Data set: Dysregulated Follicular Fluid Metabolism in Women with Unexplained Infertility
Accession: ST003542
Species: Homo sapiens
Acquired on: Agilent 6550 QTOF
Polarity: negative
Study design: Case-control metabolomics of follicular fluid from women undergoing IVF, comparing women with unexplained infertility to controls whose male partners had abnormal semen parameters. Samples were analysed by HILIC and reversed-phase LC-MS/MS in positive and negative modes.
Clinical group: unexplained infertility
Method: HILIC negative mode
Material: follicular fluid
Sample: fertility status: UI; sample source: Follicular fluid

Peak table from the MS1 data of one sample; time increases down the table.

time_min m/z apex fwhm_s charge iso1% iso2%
7.70 178.9815 5.6e2 16 - - -
7.70 176.9980 4.4e2 10 - - -
7.70 292.9843 3.7e2 11 - - -
7.70 304.9878 3.5e2 17 - - -
7.70 253.1450 3.3e2 9 - - -
7.70 144.8691 3.2e2 11 - - -
7.74 220.9854 6.8e2 18 - - -
7.74 371.9074 5.8e2 36 - - -
7.74 290.9868 3.6e2 15 - - -
7.74 330.9202 3.3e2 7 - - -
7.77 266.9881 6.6e2 25 - - -
7.77 123.0083 5.5e2 24 - - -
7.77 216.9897 5.1e2 16 - - -
7.77 373.0011 4.7e2 18 - - -
7.77 232.9845 4.4e2 25 - - -
7.77 122.0236 3.6e2 11 - - -
7.77 202.8029 3.0e2 11 - - -
7.79 176.0449 5.1e2 15 - - -
7.79 341.0054 4.8e2 23 - - -
7.80 169.0871 9.0e2 34 - - -
7.80 153.8683 7.1e2 48 - - -
7.80 125.0966 5.5e2 12 - - -
7.80 311.9608 3.9e2 16 - - -
7.80 194.9883 3.6e2 18 - - -
7.80 272.9908 3.4e2 9 - - -
7.82 228.9913 6.2e2 88 - - -
7.82 583.2579 4.9e2 53 - - -
7.82 128.9956 3.3e2 18 - - -
7.85 171.0207 6.3e2 108 - - -
7.85 175.8279 4.7e2 60 - - -
7.89 230.9872 6.3e2 36 - - -
7.89 198.9518 5.9e2 15 - - -
7.89 205.8406 5.7e2 21 - - -
7.89 113.0244 5.5e2 18 - - -
7.89 300.9932 4.5e2 10 - - -
7.89 207.1025 4.2e2 14 - - -
7.89 322.9952 3.8e2 13 - - -
7.89 358.9976 3.5e2 8 - - -
7.90 261.8142 5.7e2 41 - - -
7.90 241.0109 3.6e2 13 - - -
7.94 163.8386 1.3e3 66 - - -
7.94 170.9880 6.2e2 45 - - -
7.94 188.0985 3.4e2 13 - - -
7.94 121.0273 3.3e2 12 - - -
7.94 101.0604 3.2e2 13 - - -
7.95 163.0018 7.6e2 17 - - -
7.95 154.9929 4.1e2 16 - - -
7.95 338.9898 3.8e2 13 - - -
7.97 172.9908 8.9e2 34 - - -
7.97 166.9937 5.4e2 11 - - -
7.97 168.9906 4.6e2 17 - - -
7.97 251.0911 4.4e2 25 - - -
7.99 130.9679 1.0e3 22 - - -
7.99 261.0877 9.0e2 63 - - -
7.99 127.0041 5.4e2 17 - - -
7.99 169.0088 4.2e2 12 - - -
7.99 355.0170 4.2e2 13 - - -
8.00 321.0039 5.3e2 19 - - -
8.02 258.8195 6.4e2 72 - - -
8.02 318.9838 5.6e2 18 - - -
8.02 222.1203 3.7e2 16 - - -
8.02 323.0154 3.4e2 23 - - -
8.02 324.9920 3.2e2 14 - - -
8.05 172.9929 7.5e2 26 - - -
8.05 204.9868 6.0e2 30 - - -
8.05 254.9887 5.3e2 49 - - -
8.05 113.0239 4.1e2 13 - - -
8.05 358.9915 3.8e2 40 - - -
8.05 196.9850 3.7e2 26 - - -
8.09 284.9993 4.5e2 24 - - -
8.09 271.8321 3.1e2 12 - - -
8.12 176.0429 4.3e2 31 - - -
8.12 236.9910 4.3e2 21 - - -
8.16 293.1769 8.7e2 32 - - -
8.16 211.0007 3.3e2 26 - - -
8.16 373.0047 3.0e2 15 - - -
8.19 180.9863 7.5e2 16 - - -
8.19 356.9836 4.5e2 19 - - -
8.19 207.1035 3.6e2 16 - - -
8.19 128.9977 3.6e2 46 - - -
8.21 173.0349 9.4e2 19 - - -
8.21 130.0592 6.2e2 23 - - -
8.21 291.0102 5.8e2 16 - - -
8.21 170.9900 4.2e2 22 - - -
8.21 249.0387 3.6e2 25 - - -
8.21 216.9876 2.5e2 14 - - -
8.25 142.9928 5.0e2 26 - - -
8.25 373.9032 4.1e2 19 - - -
8.28 237.0887 1.0e3 18 - - -
8.28 132.9947 7.3e2 37 - - -
8.28 155.8662 6.2e2 104 - - -
8.28 220.9841 5.4e2 61 - - -
8.28 302.9896 3.7e2 12 - - -
8.31 237.0914 9.1e2 56 - - -
8.31 253.8294 4.4e2 8 - - -
8.31 199.0008 4.0e2 23 - - -
8.34 247.0407 7.0e2 13 - - -
8.34 169.0139 5.4e2 11 - - -
8.34 177.8448 5.4e2 34 - - -
8.34 280.9810 4.3e2 11 - - -
8.38 264.9915 4.7e2 24 - - -
8.40 277.8192 1.1e3 26 - - -
8.40 193.0535 6.4e2 27 - - -
8.41 224.9948 5.8e2 34 - - -
8.41 194.9883 4.4e2 15 - - -
8.41 271.8319 3.7e2 23 - - -
8.45 394.9937 4.2e2 15 - - -
8.45 202.8026 3.0e2 16 - - -
8.48 163.0028 6.8e2 21 - - -
8.48 341.0064 4.2e2 11 - - -
8.48 278.1849 4.2e2 22 - - -
8.48 123.0096 3.9e2 13 - - -
8.48 121.0292 3.2e2 20 - - -
8.53 181.8368 1.2e3 27 - - -
8.53 277.1796 1.2e3 63 - - -
8.53 179.8403 1.2e3 113 - - -
8.53 192.9904 1.0e3 57 - - -
8.53 236.9880 4.5e2 20 - - -
8.56 176.9994 4.2e2 30 - - -
8.56 264.9355 3.2e2 16 - - -
8.58 166.9951 6.9e2 49 - - -
8.58 333.8397 5.8e2 26 - - -
8.58 136.8907 3.8e2 11 - - -
8.58 183.8343 3.7e2 14 - - -
8.58 323.0122 3.3e2 16 - - -
8.60 180.9747 8.7e2 16 - - -
8.60 264.9926 4.7e2 24 - - -
8.60 322.9914 4.4e2 16 - - -
8.60 101.0604 4.2e2 20 - - -
8.60 165.8367 4.2e2 17 - - -
8.60 232.9878 4.1e2 8 - - -
8.60 442.8957 3.4e2 8 - - -
8.61 177.0236 5.3e2 36 - - -
8.61 244.9851 4.0e2 30 - - -
8.61 242.9460 3.3e2 15 - - -
8.65 224.9979 6.1e2 20 - - -
8.65 373.0064 5.5e2 51 - - -
8.65 221.1548 4.7e2 18 - - -
8.65 268.9557 3.8e2 12 - - -
8.68 116.9960 1.3e3 14 - - -
8.68 530.9647 5.3e2 50 - - -
8.68 116.9279 4.3e2 27 - - -
8.68 178.9933 3.7e2 12 - - -
8.68 383.0105 3.0e2 13 - - -
8.72 130.9913 8.6e2 70 - - -
8.72 180.9727 7.6e2 10 - - -
8.72 216.9902 6.9e2 61 - - -
8.72 283.2644 5.6e2 44 - - -
8.72 644.8511 5.4e2 66 - - -
8.72 178.9786 5.2e2 30 - - -
8.72 206.9877 4.3e2 13 - - -
8.72 660.9230 3.5e2 12 - - -
8.72 354.9848 3.3e2 13 - - -
8.78 338.9905 4.4e2 20 - - -
8.78 796.8967 2.8e2 7 - - -
8.78 152.9978 2.8e2 16 - - -
8.80 394.9895 5.3e2 44 - - -
8.80 266.9849 4.1e2 28 - - -
8.81 259.0029 6.0e2 14 - - -
8.81 101.0597 4.6e2 15 - - -
8.81 370.9968 4.3e2 19 - - -
8.85 212.9981 3.4e2 14 - - -
8.88 364.9397 9.9e2 34 - - -
8.88 153.8656 3.9e2 14 - - -
8.88 514.9878 3.8e2 53 - - -
8.88 673.2296 2.9e2 9 - - -
8.92 176.0439 6.1e2 48 - - -
8.92 634.8912 4.8e2 37 - - -
8.92 245.0011 2.8e2 16 - - -
8.95 180.9890 1.0e3 27 - - -
8.95 170.9441 9.7e2 112 - - -
8.95 265.0303 7.1e2 38 - - -
8.95 351.8439 6.3e2 56 - - -
8.95 308.9953 5.0e2 18 - - -
8.95 197.0435 3.7e2 34 - - -
8.95 442.8974 3.4e2 16 - - -
8.97 499.9181 7.8e2 70 - - -
8.97 290.8751 6.7e2 24 - - -
8.97 656.8861 6.5e2 34 - - -
8.97 127.0035 5.3e2 73 - - -
8.97 288.8762 4.8e2 32 - - -
8.97 300.9035 3.1e2 20 - - -
8.97 208.9840 2.7e2 14 - - -
9.01 277.0843 5.0e2 21 - - -
9.01 205.1589 4.3e2 38 - - -
9.01 236.9956 3.7e2 16 - - -
9.04 226.9800 1.0e3 35 - - -
9.04 181.8367 9.9e2 90 - - -
9.04 291.0100 6.9e2 12 - - -
9.04 255.0862 3.2e2 15 - - -
9.08 113.9881 1.3e3 62 - - -
9.08 786.8432 6.1e2 49 - - -
9.08 206.9881 5.4e2 14 - - -
9.08 666.9388 4.8e2 56 - - -
9.08 277.0810 4.2e2 21 - - -
9.11 110.9835 9.5e2 50 - - -
9.11 193.0536 4.2e2 14 - - -
9.11 146.9882 3.7e2 22 - - -
9.15 284.9302 6.9e2 65 - - -
9.15 133.0147 5.0e2 23 - - -
